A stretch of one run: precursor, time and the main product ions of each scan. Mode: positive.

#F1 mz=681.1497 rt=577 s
87.0481 Th, 33
117.0949 Th, 80
133.0890 Th, 60
157.1250 Th, 34
175.1358 Th, 49
233.1776 Th, 39
313.2010 Th, 30
382.2266 Th, 46
389.2505 Th, 70
393.2095 Th, 62
411.2515 Th, 38
440.2686 Th, 44
447.2936 Th, 77
448.2975 Th, 31
469.2924 Th, 46
498.3130 Th, 59
505.3321 Th, 62
527.3320 Th, 36
563.3754 Th, 49
621.4200 Th, 50
658.7731 Th, 96
659.1055 Th, 100
659.4416 Th, 65
678.1061 Th, 65
678.4435 Th, 53
678.7769 Th, 39
679.1095 Th, 34
679.4528 Th, 63

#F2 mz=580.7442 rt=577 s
87.0483 Th, 52
99.0835 Th, 32
108.0896 Th, 50
115.0790 Th, 50
117.0947 Th, 100
157.1248 Th, 41
175.1361 Th, 46
233.1774 Th, 32
313.2006 Th, 22
331.2117 Th, 43
347.2061 Th, 51
361.2216 Th, 22
389.2516 Th, 76
405.2462 Th, 52
424.2748 Th, 21
447.2948 Th, 100
448.2966 Th, 29
463.2907 Th, 52
464.2910 Th, 24
487.3241 Th, 25
505.3366 Th, 73
521.3412 Th, 24
545.3638 Th, 23
563.3806 Th, 49

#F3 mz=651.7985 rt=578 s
99.0847 Th, 35
115.0784 Th, 38
117.0945 Th, 100
133.0890 Th, 54
157.1251 Th, 30
175.1359 Th, 69
177.1155 Th, 29
233.1781 Th, 28
313.1992 Th, 29
363.2007 Th, 48
380.2487 Th, 28
389.2527 Th, 75
396.2447 Th, 39
421.2435 Th, 29
425.2646 Th, 37
447.2953 Th, 74
454.2850 Th, 50
483.3051 Th, 42
505.3333 Th, 48
563.3795 Th, 35
621.4210 Th, 36
648.6927 Th, 32
648.7578 Th, 76
649.0924 Th, 65
649.4241 Th, 56
649.7640 Th, 35
649.9217 Th, 40
650.1757 Th, 58

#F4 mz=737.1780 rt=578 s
87.0485 Th, 61
89.0631 Th, 35
99.0843 Th, 77
108.0898 Th, 28
115.0788 Th, 59
117.0942 Th, 100
133.0893 Th, 62
144.0804 Th, 29
157.1249 Th, 61
175.1359 Th, 99
177.1148 Th, 58
233.1750 Th, 47
391.2329 Th, 28
405.2482 Th, 36
410.2566 Th, 34
419.2612 Th, 26
447.2883 Th, 39
454.2833 Th, 26
505.3261 Th, 30
507.3176 Th, 29
651.4300 Th, 25
659.1129 Th, 31
682.7879 Th, 42
683.1187 Th, 39
683.4251 Th, 34
722.1422 Th, 28
722.4762 Th, 29
735.5002 Th, 27

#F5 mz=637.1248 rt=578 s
87.0486 Th, 29
89.0633 Th, 21
99.0848 Th, 25
115.0788 Th, 35
117.0943 Th, 65
133.0891 Th, 35
157.1259 Th, 26
175.1360 Th, 50
177.1153 Th, 20
233.1768 Th, 20
319.1734 Th, 24
371.2438 Th, 19
377.2182 Th, 22
380.2463 Th, 21
389.2536 Th, 42
403.2505 Th, 24
419.2616 Th, 21
432.2734 Th, 28
435.2577 Th, 23
447.2938 Th, 41
461.2929 Th, 25
490.3133 Th, 24
505.3360 Th, 24
519.3333 Th, 25
634.0823 Th, 94
634.4161 Th, 100
634.7513 Th, 68
635.0861 Th, 32

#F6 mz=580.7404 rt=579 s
87.0492 Th, 49
99.0861 Th, 24
108.0891 Th, 47
115.0801 Th, 57
117.0932 Th, 78
157.1258 Th, 38
175.1358 Th, 38
313.2059 Th, 29
331.2112 Th, 35
347.2059 Th, 43
371.2263 Th, 28
389.2535 Th, 73
405.2488 Th, 30
409.2525 Th, 25
419.2574 Th, 24
447.2558 Th, 41
447.2949 Th, 100
448.2980 Th, 27
463.2915 Th, 31
503.3195 Th, 23
505.3367 Th, 40
521.3381 Th, 24
545.3696 Th, 23
563.3751 Th, 47
564.3743 Th, 34

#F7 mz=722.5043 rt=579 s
87.0474 Th, 50
89.0629 Th, 36
99.0841 Th, 52
108.0889 Th, 26
115.0787 Th, 47
117.0944 Th, 100
133.0892 Th, 81
151.0887 Th, 46
157.1258 Th, 69
175.1363 Th, 75
177.1140 Th, 43
233.1786 Th, 47
405.2443 Th, 24
419.2609 Th, 29
432.2729 Th, 28
435.2568 Th, 29
439.2792 Th, 26
463.2854 Th, 25
476.3007 Th, 24
505.3251 Th, 24
563.3688 Th, 24
653.4110 Th, 24
667.4283 Th, 25
668.1039 Th, 28
668.4432 Th, 33
695.4589 Th, 31
711.4463 Th, 27
719.4637 Th, 36

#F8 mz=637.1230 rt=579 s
87.0481 Th, 48
99.0842 Th, 43
115.0783 Th, 37
117.0944 Th, 100
133.0885 Th, 68
157.1254 Th, 44
175.1351 Th, 60
177.1149 Th, 29
233.1760 Th, 31
319.1722 Th, 30
374.2285 Th, 34
377.2146 Th, 40
380.2462 Th, 45
389.2522 Th, 76
403.2508 Th, 36
409.2674 Th, 32
432.2711 Th, 48
435.2564 Th, 34
447.2919 Th, 81
461.2912 Th, 47
490.3120 Th, 38
505.3338 Th, 57
519.3340 Th, 32
563.3764 Th, 37
634.0809 Th, 66
634.4158 Th, 90
634.7502 Th, 68
635.0829 Th, 31

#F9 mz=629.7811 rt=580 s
87.0481 Th, 42
89.0633 Th, 19
99.0836 Th, 38
108.0894 Th, 38
115.0786 Th, 38
117.0945 Th, 87
133.0885 Th, 30
137.1098 Th, 18
157.1258 Th, 40
175.1356 Th, 67
233.1763 Th, 32
261.1323 Th, 18
319.1735 Th, 23
331.2087 Th, 17
377.2128 Th, 32
389.2515 Th, 33
391.2333 Th, 17
435.2560 Th, 38
447.2916 Th, 48
449.2752 Th, 18
493.2975 Th, 40
505.3338 Th, 42
551.3395 Th, 31
563.3765 Th, 28
609.3805 Th, 27
621.4191 Th, 26
627.9080 Th, 83
628.1586 Th, 100

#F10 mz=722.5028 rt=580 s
87.0487 Th, 52
89.0627 Th, 39
99.0837 Th, 38
115.0787 Th, 56
117.0942 Th, 100
133.0882 Th, 80
151.0900 Th, 22
157.1252 Th, 55
175.1355 Th, 65
177.1152 Th, 36
233.1780 Th, 35
419.2630 Th, 21
433.2754 Th, 22
447.2830 Th, 28
463.2857 Th, 22
490.3130 Th, 22
505.3318 Th, 25
535.3430 Th, 21
595.3693 Th, 21
651.4256 Th, 29
668.1047 Th, 35
668.4368 Th, 38
668.7789 Th, 23
669.4042 Th, 24
697.4349 Th, 23
709.4621 Th, 24
713.4268 Th, 21
719.4680 Th, 25

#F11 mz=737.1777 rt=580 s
87.0476 Th, 40
89.0640 Th, 28
99.0837 Th, 51
115.0791 Th, 38
117.0949 Th, 100
133.0888 Th, 52
144.0804 Th, 29
157.1255 Th, 44
175.1348 Th, 75
177.1154 Th, 37
188.1056 Th, 19
233.1773 Th, 31
409.2713 Th, 22
447.2931 Th, 32
491.3103 Th, 24
505.3322 Th, 41
525.2899 Th, 24
563.3738 Th, 29
583.3322 Th, 34
621.4179 Th, 35
641.3745 Th, 23
682.7803 Th, 39
683.1124 Th, 34
713.4315 Th, 21
722.1468 Th, 34
722.4816 Th, 41
722.8073 Th, 23
735.4988 Th, 27

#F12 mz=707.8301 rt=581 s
87.0477 Th, 50
89.0629 Th, 35
99.0841 Th, 49
108.0884 Th, 29
115.0780 Th, 51
117.0945 Th, 100
133.0889 Th, 79
157.1242 Th, 60
175.1355 Th, 89
177.1153 Th, 45
233.1765 Th, 50
361.2222 Th, 27
391.2263 Th, 26
410.2580 Th, 26
419.2631 Th, 28
435.2562 Th, 28
447.2883 Th, 32
449.2715 Th, 29
477.3028 Th, 29
521.3318 Th, 28
563.3665 Th, 27
579.3644 Th, 28
639.3885 Th, 27
653.4174 Th, 27
681.4405 Th, 41
704.7849 Th, 26
705.1151 Th, 29

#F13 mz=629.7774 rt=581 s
87.0481 Th, 59
89.0635 Th, 25
99.0843 Th, 34
108.0894 Th, 44
115.0787 Th, 53
117.0942 Th, 94
133.0888 Th, 31
157.1243 Th, 52
175.1353 Th, 80
233.1780 Th, 36
313.2007 Th, 28
319.1743 Th, 34
331.2108 Th, 25
377.2144 Th, 49
389.2499 Th, 64
435.2567 Th, 54
447.2938 Th, 76
448.2961 Th, 23
449.2686 Th, 25
493.2984 Th, 47
505.3360 Th, 48
551.3403 Th, 39
563.3750 Th, 43
609.3823 Th, 35
621.4147 Th, 42
623.3928 Th, 24
627.9062 Th, 84
628.1581 Th, 100

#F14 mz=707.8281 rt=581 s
87.0479 Th, 45
89.0638 Th, 44
99.0844 Th, 47
108.0893 Th, 23
115.0777 Th, 46
117.0938 Th, 100
133.0884 Th, 68
157.1241 Th, 36
175.1351 Th, 77
177.1159 Th, 37
233.1763 Th, 31
377.2168 Th, 26
389.2501 Th, 25
393.2112 Th, 24
395.2456 Th, 24
405.2502 Th, 20
419.2625 Th, 21
447.2877 Th, 28
449.2708 Th, 22
461.2931 Th, 21
463.2868 Th, 32
621.4069 Th, 20
639.3871 Th, 21
651.4291 Th, 21
653.4196 Th, 34
667.4283 Th, 21

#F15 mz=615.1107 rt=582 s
87.0482 Th, 57
89.0634 Th, 27
99.0832 Th, 34
108.0895 Th, 88
115.0767 Th, 38
117.0936 Th, 100
133.0892 Th, 23
137.1094 Th, 35
157.1250 Th, 51
166.1302 Th, 19
175.1354 Th, 87
186.1257 Th, 21
233.1762 Th, 36
275.1480 Th, 19
313.1976 Th, 19
331.2096 Th, 29
333.1864 Th, 31
375.2334 Th, 19
389.2505 Th, 49
391.2309 Th, 54
405.2477 Th, 25
429.2827 Th, 20
447.2921 Th, 55
449.2712 Th, 63
505.3351 Th, 45
507.3128 Th, 33
563.3779 Th, 35
565.3583 Th, 28

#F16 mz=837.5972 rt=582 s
99.0843 Th, 33
115.0779 Th, 38
117.0944 Th, 100
157.1070 Th, 33
157.1255 Th, 39
175.1351 Th, 78
186.1255 Th, 42
233.1762 Th, 36
389.2516 Th, 50
433.2764 Th, 36
447.2922 Th, 67
491.3161 Th, 32
505.3367 Th, 49
549.3582 Th, 52
563.3746 Th, 42
607.4071 Th, 29
621.4189 Th, 42
679.4623 Th, 37
723.4880 Th, 39
737.4993 Th, 34
779.2007 Th, 54
779.5408 Th, 30
781.5264 Th, 40
785.5184 Th, 45
785.8531 Th, 55
786.1896 Th, 61
815.1994 Th, 30

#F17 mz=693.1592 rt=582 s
87.0478 Th, 48
89.0631 Th, 27
99.0833 Th, 50
108.0891 Th, 30
115.0788 Th, 44
117.0935 Th, 100
133.0884 Th, 64
157.1237 Th, 46
175.1349 Th, 88
177.1155 Th, 26
233.1764 Th, 44
377.2167 Th, 25
391.2306 Th, 25
405.2449 Th, 36
419.2634 Th, 32
435.2558 Th, 35
447.2927 Th, 27
479.2827 Th, 26
505.3307 Th, 28
507.3164 Th, 25
521.3282 Th, 36
551.3460 Th, 29
563.3758 Th, 24
637.4110 Th, 35
690.1122 Th, 30
690.4744 Th, 51
690.9720 Th, 54
691.4664 Th, 27

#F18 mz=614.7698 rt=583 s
87.0478 Th, 60
89.0631 Th, 30
99.0842 Th, 45
108.0894 Th, 85
115.0790 Th, 42
117.0943 Th, 100
133.0898 Th, 27
137.1104 Th, 27
157.1252 Th, 56
175.1351 Th, 71
233.1773 Th, 33
275.1478 Th, 25
313.1989 Th, 23
331.2104 Th, 24
333.1895 Th, 41
371.2418 Th, 26
389.2520 Th, 69
391.2294 Th, 62
405.2445 Th, 29
447.2937 Th, 81
448.2987 Th, 28
449.2710 Th, 58
450.2738 Th, 20
463.2894 Th, 22
505.3348 Th, 61
507.3152 Th, 49
563.3792 Th, 42
565.3566 Th, 34

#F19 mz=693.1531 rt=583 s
87.0482 Th, 47
89.0633 Th, 39
99.0836 Th, 44
108.0894 Th, 32
115.0784 Th, 57
117.0936 Th, 100
133.0890 Th, 79
157.1246 Th, 49
175.1350 Th, 72
177.1154 Th, 39
233.1771 Th, 44
361.2234 Th, 27
389.2491 Th, 24
391.2304 Th, 32
393.2112 Th, 29
405.2486 Th, 26
410.2551 Th, 24
446.2874 Th, 26
447.2890 Th, 30
451.2474 Th, 25
463.2888 Th, 29
477.3057 Th, 25
505.3306 Th, 31
535.3462 Th, 26
623.4006 Th, 24
690.4745 Th, 33
690.9765 Th, 38
691.4670 Th, 35

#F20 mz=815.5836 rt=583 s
99.0838 Th, 32
108.0888 Th, 30
115.0782 Th, 40
117.0940 Th, 100
157.1058 Th, 33
157.1246 Th, 56
175.1355 Th, 76
186.1266 Th, 48
233.1770 Th, 49
389.2522 Th, 71
447.2938 Th, 93
505.3359 Th, 90
563.3767 Th, 72
621.4173 Th, 84
622.4219 Th, 31
679.4612 Th, 68
737.5020 Th, 60
795.5439 Th, 39
812.8933 Th, 34
813.2315 Th, 44
813.5637 Th, 44

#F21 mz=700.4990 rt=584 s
87.0482 Th, 42
99.0836 Th, 34
115.0787 Th, 52
117.0932 Th, 74
133.0887 Th, 58
157.1240 Th, 42
175.1359 Th, 71
177.1137 Th, 34
233.1774 Th, 34
349.1851 Th, 26
389.2482 Th, 36
393.2113 Th, 33
440.2691 Th, 32
447.2872 Th, 47
469.2906 Th, 42
498.3135 Th, 27
505.3299 Th, 39
563.3685 Th, 32
621.4185 Th, 27
644.1002 Th, 55
644.4322 Th, 54
644.7666 Th, 30
678.1212 Th, 35
678.4536 Th, 32
697.4513 Th, 100
697.7870 Th, 99
698.1194 Th, 73
698.4549 Th, 54

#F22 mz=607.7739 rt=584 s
99.0850 Th, 31
115.0797 Th, 28
117.0946 Th, 100
133.0902 Th, 34
157.1252 Th, 38
175.1349 Th, 66
233.1759 Th, 32
313.2001 Th, 35
331.2096 Th, 26
371.2406 Th, 29
380.2473 Th, 26
388.2455 Th, 34
389.2522 Th, 61
405.2454 Th, 46
409.2702 Th, 33
417.2649 Th, 54
446.2852 Th, 39
447.2952 Th, 67
463.2869 Th, 33
475.3064 Th, 37
504.3261 Th, 31
505.3333 Th, 45
533.3531 Th, 34
604.7307 Th, 49
605.0610 Th, 40
605.3987 Th, 33
605.8981 Th, 45
606.1436 Th, 45

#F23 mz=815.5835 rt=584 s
117.0938 Th, 96
157.1061 Th, 40
157.1242 Th, 40
175.1354 Th, 84
186.1267 Th, 55
233.1772 Th, 41
389.2526 Th, 73
447.2927 Th, 94
505.3349 Th, 100
563.3748 Th, 88
621.4189 Th, 83
679.4619 Th, 71
737.5011 Th, 66
795.5433 Th, 39
813.2258 Th, 48
813.5634 Th, 44

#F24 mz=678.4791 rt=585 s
87.0479 Th, 52
89.0638 Th, 26
99.0842 Th, 49
108.0900 Th, 34
115.0785 Th, 61
117.0941 Th, 84
133.0899 Th, 60
157.1248 Th, 49
175.1354 Th, 84
177.1160 Th, 27
233.1761 Th, 44
389.2493 Th, 31
391.2335 Th, 28
405.2447 Th, 31
407.2238 Th, 23
419.2619 Th, 37
447.2926 Th, 29
449.2711 Th, 38
453.2938 Th, 23
463.2876 Th, 25
477.3051 Th, 28
507.3135 Th, 23
563.3801 Th, 24
675.4414 Th, 71
675.6849 Th, 100
675.9431 Th, 96
676.1928 Th, 37
676.4399 Th, 23

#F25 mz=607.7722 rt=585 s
87.0481 Th, 33
99.0841 Th, 34
115.0786 Th, 30
117.0942 Th, 83
133.0887 Th, 37
175.1359 Th, 49
233.1767 Th, 35
313.1999 Th, 33
347.2055 Th, 37
371.2409 Th, 31
380.2488 Th, 35
388.2445 Th, 43
389.2502 Th, 75
405.2474 Th, 47
409.2675 Th, 31
417.2667 Th, 50
438.2900 Th, 31
446.2883 Th, 69
447.2943 Th, 100
463.2877 Th, 36
467.3086 Th, 33
475.3076 Th, 40
505.3331 Th, 55
521.3294 Th, 26
604.7283 Th, 28
605.3990 Th, 27
605.8936 Th, 28
606.1426 Th, 45

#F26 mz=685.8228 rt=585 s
87.0480 Th, 25
89.0638 Th, 39
99.0843 Th, 41
115.0786 Th, 41
117.0942 Th, 100
133.0892 Th, 53
157.1252 Th, 43
175.1354 Th, 85
177.1149 Th, 40
233.1781 Th, 36
349.1846 Th, 38
374.2271 Th, 25
389.2471 Th, 40
396.2426 Th, 28
418.2546 Th, 33
419.2604 Th, 27
447.2872 Th, 60
476.2977 Th, 30
483.3048 Th, 26
505.3260 Th, 42
563.3694 Th, 40
621.4117 Th, 32
629.4205 Th, 40
629.7561 Th, 45
682.7810 Th, 89
683.1158 Th, 86
683.4479 Th, 83
683.7834 Th, 45

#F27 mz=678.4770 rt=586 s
87.0477 Th, 46
89.0628 Th, 33
99.0834 Th, 50
108.0891 Th, 24
115.0793 Th, 53
117.0943 Th, 100
133.0888 Th, 52
157.1249 Th, 50
175.1361 Th, 79
177.1140 Th, 24
233.1778 Th, 45
313.2001 Th, 23
349.1863 Th, 26
361.2188 Th, 23
363.2007 Th, 23
389.2491 Th, 39
447.2914 Th, 50
505.3358 Th, 38
523.3108 Th, 29
563.3775 Th, 31
581.3475 Th, 26
621.4199 Th, 23
639.3940 Th, 25
651.4283 Th, 24
653.4065 Th, 24
675.4365 Th, 57
675.6910 Th, 68
675.9414 Th, 52

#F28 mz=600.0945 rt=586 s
87.0479 Th, 62
99.0848 Th, 29
108.0893 Th, 89
115.0792 Th, 61
117.0942 Th, 100
133.0888 Th, 32
137.1100 Th, 38
157.1243 Th, 48
166.1292 Th, 31
175.1366 Th, 81
233.1770 Th, 50
313.2004 Th, 36
331.2097 Th, 33
347.2042 Th, 63
371.2403 Th, 24
389.2523 Th, 72
405.2476 Th, 72
419.2614 Th, 25
429.2830 Th, 25
447.2915 Th, 93
448.2946 Th, 30
463.2888 Th, 44
505.3330 Th, 78
506.3400 Th, 22
521.3293 Th, 26
563.3730 Th, 66
579.3710 Th, 28
593.3871 Th, 23

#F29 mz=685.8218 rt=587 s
87.0479 Th, 30
89.0632 Th, 28
99.0845 Th, 32
115.0775 Th, 34
117.0942 Th, 100
133.0886 Th, 48
157.1249 Th, 32
175.1353 Th, 57
233.1766 Th, 35
349.1835 Th, 39
360.2121 Th, 25
389.2461 Th, 61
407.2254 Th, 31
418.2559 Th, 40
447.2828 Th, 68
476.2982 Th, 49
505.3273 Th, 59
534.3369 Th, 30
563.3688 Th, 54
621.4110 Th, 42
639.3922 Th, 24
663.4490 Th, 30
663.7815 Th, 31
679.4602 Th, 32
682.7762 Th, 44
683.1092 Th, 44
683.4514 Th, 47
683.7772 Th, 30

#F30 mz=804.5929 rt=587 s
99.0835 Th, 23
115.0781 Th, 21
117.0943 Th, 82
157.1070 Th, 37
157.1240 Th, 30
175.1356 Th, 60
186.1265 Th, 35
233.1778 Th, 30
313.2000 Th, 26
331.2105 Th, 29
389.2520 Th, 82
447.2930 Th, 100
448.2980 Th, 24
505.3342 Th, 82
506.3372 Th, 22
561.3625 Th, 20
563.3780 Th, 76
564.3807 Th, 24
621.4195 Th, 67
622.4217 Th, 23
679.4608 Th, 64
680.4639 Th, 22
737.5023 Th, 48
738.5071 Th, 21
795.5461 Th, 34
800.5300 Th, 20
800.8658 Th, 57
801.1984 Th, 45

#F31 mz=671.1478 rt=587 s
87.0481 Th, 27
89.0635 Th, 26
99.0846 Th, 44
115.0789 Th, 31
117.0943 Th, 100
133.0894 Th, 51
157.1254 Th, 37
175.1358 Th, 74
177.1158 Th, 28
233.1767 Th, 33
313.2014 Th, 27
388.2476 Th, 28
389.2510 Th, 40
391.2336 Th, 27
396.2429 Th, 34
425.2642 Th, 41
432.2708 Th, 36
439.2806 Th, 34
447.2937 Th, 55
454.2826 Th, 34
461.2917 Th, 35
483.3063 Th, 34
490.3165 Th, 29
505.3334 Th, 31
668.1034 Th, 83
668.4373 Th, 97
668.7723 Th, 80
669.1055 Th, 48

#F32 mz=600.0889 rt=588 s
87.0474 Th, 60
99.0834 Th, 40
108.0900 Th, 61
115.0782 Th, 52
117.0942 Th, 100
133.0903 Th, 26
137.1098 Th, 28
157.1256 Th, 60
175.1358 Th, 92
233.1764 Th, 37
313.1992 Th, 33
331.2079 Th, 26
347.2039 Th, 41
371.2395 Th, 26
380.2481 Th, 27
389.2504 Th, 86
395.2536 Th, 27
405.2451 Th, 55
419.2608 Th, 38
447.2931 Th, 77
448.2984 Th, 27
463.2878 Th, 46
477.3029 Th, 32
505.3354 Th, 85
521.3253 Th, 27
563.3785 Th, 58
579.3679 Th, 26
593.3889 Th, 31

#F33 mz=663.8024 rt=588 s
81.0354 Th, 23
87.0477 Th, 53
89.0634 Th, 29
99.0842 Th, 52
108.0898 Th, 61
115.0782 Th, 46
117.0942 Th, 100
133.0882 Th, 46
137.1099 Th, 34
157.1248 Th, 54
175.1360 Th, 77
233.1769 Th, 46
305.1608 Th, 22
377.2164 Th, 24
389.2513 Th, 36
391.2355 Th, 24
405.2463 Th, 26
419.2616 Th, 29
421.2446 Th, 28
435.2579 Th, 28
447.2922 Th, 56
479.2830 Th, 30
505.3332 Th, 37
537.3267 Th, 38
563.3771 Th, 29
595.3668 Th, 30
621.4178 Th, 34
653.4097 Th, 22

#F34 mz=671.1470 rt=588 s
87.0479 Th, 30
99.0841 Th, 32
115.0781 Th, 30
117.0937 Th, 100
133.0889 Th, 44
157.1248 Th, 33
175.1359 Th, 66
177.1146 Th, 29
233.1772 Th, 33
363.2015 Th, 38
367.2217 Th, 32
389.2528 Th, 62
396.2434 Th, 40
409.2699 Th, 32
421.2430 Th, 32
425.2661 Th, 50
438.2913 Th, 31
447.2938 Th, 69
454.2841 Th, 46
483.3050 Th, 50
505.3317 Th, 39
512.3254 Th, 35
563.3773 Th, 42
653.4125 Th, 30
668.1068 Th, 51
668.4384 Th, 52
668.7736 Th, 52
669.1089 Th, 30

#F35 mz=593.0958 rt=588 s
99.0848 Th, 36
117.0934 Th, 100
157.1237 Th, 28
175.1352 Th, 49
313.1983 Th, 36
331.2083 Th, 35
351.2250 Th, 42
361.2200 Th, 52
366.2326 Th, 53
380.2487 Th, 71
389.2536 Th, 70
395.2529 Th, 70
409.2706 Th, 53
419.2603 Th, 64
424.2734 Th, 81
424.7749 Th, 34
438.2891 Th, 39
447.2940 Th, 97
453.2943 Th, 74
453.7965 Th, 31
467.3092 Th, 30
477.3026 Th, 51
482.3159 Th, 64
505.3332 Th, 50
511.3397 Th, 34
535.3470 Th, 34
563.3760 Th, 29
590.3928 Th, 37

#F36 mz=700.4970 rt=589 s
117.0943 Th, 38
132.1048 Th, 14
133.0886 Th, 24
166.0909 Th, 13
175.1355 Th, 27
382.2295 Th, 22
389.2506 Th, 21
393.2098 Th, 26
411.2468 Th, 22
440.2708 Th, 23
447.2914 Th, 36
469.2896 Th, 23
498.3118 Th, 29
505.3318 Th, 22
527.3314 Th, 17
556.3527 Th, 14
563.3749 Th, 18
621.4167 Th, 24
678.1218 Th, 64
678.4538 Th, 100
678.7886 Th, 57
679.1237 Th, 26
679.4609 Th, 26
697.1133 Th, 31
697.4567 Th, 34
697.7881 Th, 38
698.1238 Th, 19
698.4590 Th, 20

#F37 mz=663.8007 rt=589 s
87.0480 Th, 40
89.0638 Th, 24
99.0841 Th, 51
108.0889 Th, 26
115.0784 Th, 38
117.0943 Th, 100
133.0891 Th, 29
137.1100 Th, 19
157.1245 Th, 42
175.1355 Th, 55
177.1167 Th, 18
233.1754 Th, 22
305.1575 Th, 23
313.2005 Th, 20
363.1992 Th, 24
377.2158 Th, 21
389.2517 Th, 40
421.2381 Th, 27
435.2591 Th, 22
447.2931 Th, 44
479.2843 Th, 33
493.2987 Th, 23
505.3361 Th, 38
537.3234 Th, 26
563.3732 Th, 28
595.3674 Th, 26
621.4158 Th, 32
653.4084 Th, 24

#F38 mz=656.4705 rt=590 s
87.0475 Th, 28
99.0838 Th, 22
115.0788 Th, 28
117.0947 Th, 56
133.0891 Th, 34
157.1243 Th, 22
175.1351 Th, 41
233.1771 Th, 24
313.1998 Th, 21
319.1761 Th, 21
377.2151 Th, 27
389.2522 Th, 32
403.2520 Th, 40
410.2570 Th, 26
432.2707 Th, 33
433.2778 Th, 21
447.2928 Th, 41
461.2937 Th, 28
490.3135 Th, 23
505.3351 Th, 27
519.3329 Th, 22
653.4279 Th, 100
653.6749 Th, 68
653.7634 Th, 55
653.9260 Th, 47
654.0985 Th, 52
654.1781 Th, 27
654.4294 Th, 41

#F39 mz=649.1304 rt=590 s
87.0479 Th, 49
99.0844 Th, 40
108.0893 Th, 53
115.0790 Th, 59
117.0940 Th, 100
133.0899 Th, 32
137.1086 Th, 24
157.1239 Th, 56
166.1316 Th, 26
175.1354 Th, 74
186.1270 Th, 26
233.1771 Th, 49
313.2009 Th, 24
361.2202 Th, 23
377.2162 Th, 35
389.2520 Th, 51
405.2431 Th, 24
419.2630 Th, 24
435.2595 Th, 32
447.2933 Th, 55
477.3023 Th, 25
493.2994 Th, 39
505.3325 Th, 40
507.3162 Th, 25
551.3388 Th, 24
563.3754 Th, 35
609.3806 Th, 27
621.4191 Th, 29

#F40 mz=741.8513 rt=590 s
87.0478 Th, 39
89.0637 Th, 21
99.0834 Th, 41
115.0791 Th, 33
117.0939 Th, 100
133.0893 Th, 62
157.1258 Th, 41
175.1358 Th, 79
177.1168 Th, 20
233.1777 Th, 33
349.1821 Th, 21
391.2303 Th, 18
439.2786 Th, 20
447.2812 Th, 18
475.3099 Th, 23
476.2989 Th, 21
483.3037 Th, 18
490.3084 Th, 17
551.3392 Th, 17
651.4234 Th, 19
687.4514 Th, 24
687.7886 Th, 24
692.7944 Th, 26
693.1283 Th, 19
695.4569 Th, 18
709.4712 Th, 18
725.4629 Th, 17
739.4805 Th, 22

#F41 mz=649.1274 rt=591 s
87.0479 Th, 55
89.0623 Th, 24
99.0839 Th, 45
108.0897 Th, 53
115.0789 Th, 56
117.0941 Th, 100
133.0897 Th, 23
137.1090 Th, 23
157.1253 Th, 57
175.1353 Th, 75
233.1763 Th, 45
313.1977 Th, 29
319.1734 Th, 33
331.2094 Th, 19
371.2448 Th, 24
375.2357 Th, 19
377.2152 Th, 50
389.2495 Th, 57
435.2558 Th, 39
447.2924 Th, 65
491.3224 Th, 21
493.2972 Th, 43
505.3343 Th, 51
507.3174 Th, 24
551.3385 Th, 39
563.3784 Th, 36
609.3818 Th, 28
621.4168 Th, 40

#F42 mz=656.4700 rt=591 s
115.0782 Th, 39
117.0940 Th, 100
133.0890 Th, 51
157.1252 Th, 41
175.1351 Th, 69
177.1144 Th, 35
233.1768 Th, 38
313.2007 Th, 35
319.1732 Th, 44
374.2285 Th, 42
377.2155 Th, 47
380.2473 Th, 49
389.2514 Th, 90
403.2496 Th, 53
409.2684 Th, 47
432.2720 Th, 62
432.7723 Th, 35
447.2936 Th, 96
461.2926 Th, 74
490.3127 Th, 51
505.3337 Th, 64
519.3304 Th, 35
563.3773 Th, 35
621.4176 Th, 38
653.4261 Th, 72
653.6752 Th, 61
653.7634 Th, 38
654.4308 Th, 38

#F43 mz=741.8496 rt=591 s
81.0351 Th, 18
87.0480 Th, 38
89.0642 Th, 25
99.0837 Th, 47
108.0896 Th, 22
115.0786 Th, 61
117.0940 Th, 100
133.0886 Th, 46
157.1261 Th, 47
166.0921 Th, 20
175.1356 Th, 75
177.1169 Th, 29
233.1756 Th, 30
389.2380 Th, 19
419.2626 Th, 21
447.2857 Th, 27
468.2951 Th, 18
477.3018 Th, 19
535.3433 Th, 18
563.3737 Th, 20
595.3620 Th, 18
687.4457 Th, 29
695.4507 Th, 25
726.8217 Th, 31
727.1508 Th, 19
739.4939 Th, 20

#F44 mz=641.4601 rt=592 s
87.0477 Th, 31
89.0625 Th, 30
115.0788 Th, 47
117.0945 Th, 100
133.0880 Th, 32
157.1250 Th, 37
175.1358 Th, 61
233.1761 Th, 34
381.2353 Th, 36
389.2510 Th, 55
391.2308 Th, 37
409.2659 Th, 30
410.2572 Th, 46
433.2779 Th, 28
438.2886 Th, 29
439.2791 Th, 51
446.2869 Th, 27
447.2922 Th, 50
449.2706 Th, 37
467.3080 Th, 27
468.2985 Th, 46
497.3225 Th, 41
497.8224 Th, 29
505.3331 Th, 32
638.7519 Th, 68
639.0881 Th, 65
639.4208 Th, 63
639.7538 Th, 28

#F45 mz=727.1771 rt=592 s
87.0471 Th, 46
89.0636 Th, 38
99.0831 Th, 48
108.0896 Th, 34
115.0781 Th, 68
117.0935 Th, 100
133.0891 Th, 68
157.1242 Th, 75
175.1356 Th, 67
177.1148 Th, 35
233.1769 Th, 38
377.2161 Th, 29
391.2288 Th, 24
396.2453 Th, 26
403.2417 Th, 26
405.2464 Th, 24
439.2798 Th, 33
463.2854 Th, 23
475.2990 Th, 25
477.3016 Th, 29
490.3133 Th, 23
667.4240 Th, 23
672.7776 Th, 37
673.1099 Th, 39
678.4514 Th, 30
709.4695 Th, 23
723.4747 Th, 28
725.4605 Th, 26

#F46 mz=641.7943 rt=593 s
87.0475 Th, 44
89.0636 Th, 34
99.0838 Th, 39
115.0789 Th, 34
117.0942 Th, 100
133.0880 Th, 34
157.1243 Th, 34
175.1358 Th, 73
233.1770 Th, 39
380.2462 Th, 44
381.2379 Th, 47
389.2526 Th, 77
391.2323 Th, 47
409.2662 Th, 52
410.2589 Th, 56
438.2878 Th, 37
439.2799 Th, 62
439.7825 Th, 34
447.2938 Th, 87
449.2729 Th, 37
468.3007 Th, 65
497.3193 Th, 55
505.3360 Th, 60
563.3774 Th, 40
621.4188 Th, 36
638.7539 Th, 46
639.0864 Th, 38
639.4209 Th, 37

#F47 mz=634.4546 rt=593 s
87.0483 Th, 37
99.0842 Th, 27
108.0889 Th, 42
115.0794 Th, 30
117.0939 Th, 59
133.0891 Th, 17
137.1102 Th, 22
157.1255 Th, 46
175.1356 Th, 58
233.1760 Th, 34
313.2004 Th, 18
331.2093 Th, 18
333.1886 Th, 25
389.2517 Th, 35
391.2320 Th, 30
447.2927 Th, 43
449.2731 Th, 29
505.3333 Th, 37
507.3169 Th, 19
563.3788 Th, 34
565.3568 Th, 21
621.4161 Th, 24
623.4010 Th, 17
631.4126 Th, 72
631.6633 Th, 100
631.9120 Th, 65
632.1652 Th, 34
632.4128 Th, 18

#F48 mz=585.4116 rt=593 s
81.0350 Th, 38
99.0826 Th, 50
108.0886 Th, 47
115.0786 Th, 56
117.0943 Th, 73
157.1270 Th, 32
175.1351 Th, 72
389.2555 Th, 72
419.2653 Th, 37
433.2755 Th, 43
447.2934 Th, 100
505.3355 Th, 49
549.3566 Th, 38
563.3707 Th, 38
583.8900 Th, 33

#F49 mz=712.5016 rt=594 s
87.0480 Th, 42
89.0630 Th, 37
99.0841 Th, 63
108.0895 Th, 38
115.0791 Th, 67
117.0940 Th, 100
133.0891 Th, 55
157.1253 Th, 62
175.1361 Th, 72
177.1144 Th, 33
233.1784 Th, 33
347.2018 Th, 25
377.2153 Th, 29
391.2315 Th, 28
405.2470 Th, 24
417.2656 Th, 27
419.2630 Th, 31
435.2556 Th, 25
447.2915 Th, 28
449.2751 Th, 36
453.2909 Th, 25
463.2896 Th, 26
563.3712 Th, 25
595.3692 Th, 24
663.4426 Th, 31
667.4214 Th, 28
695.4528 Th, 24
709.4636 Th, 40

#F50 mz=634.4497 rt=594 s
87.0481 Th, 60
89.0637 Th, 24
99.0836 Th, 46
108.0893 Th, 56
115.0795 Th, 48
117.0945 Th, 100
133.0895 Th, 27
137.1098 Th, 25
157.1247 Th, 55
175.1356 Th, 69
233.1780 Th, 47
313.2009 Th, 26
333.1894 Th, 32
389.2518 Th, 72
391.2332 Th, 48
405.2473 Th, 23
447.2937 Th, 72
449.2751 Th, 52
505.3354 Th, 56
507.3144 Th, 30
563.3757 Th, 54
565.3586 Th, 30
621.4202 Th, 43
623.4020 Th, 25
631.4111 Th, 60
631.6646 Th, 79
631.9157 Th, 45
632.1646 Th, 26

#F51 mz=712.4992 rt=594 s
87.0484 Th, 61
89.0637 Th, 33
99.0843 Th, 68
108.0890 Th, 42
115.0786 Th, 56
117.0946 Th, 100
133.0886 Th, 58
157.1258 Th, 68
175.1366 Th, 81
177.1153 Th, 52
233.1769 Th, 39
347.2036 Th, 31
361.2213 Th, 31
388.2415 Th, 30
432.2746 Th, 33
447.2900 Th, 37
449.2731 Th, 33
475.3071 Th, 35
477.3035 Th, 34
505.3359 Th, 43
563.3754 Th, 35
593.3882 Th, 38
621.4157 Th, 31
651.4285 Th, 34
658.1091 Th, 31
697.4617 Th, 30
709.4711 Th, 42
710.4706 Th, 35

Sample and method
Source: Mus musculus
Instrument: impact
Extract: 50% methanol
Latitude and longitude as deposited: 32.84 N, 117.26 W
Method: LC-MS C18 positive ESI, maXis Impact
Time: day 35 post-infection
Health: healthy
Treatment: uninfected control
Infection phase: post
Material: feces
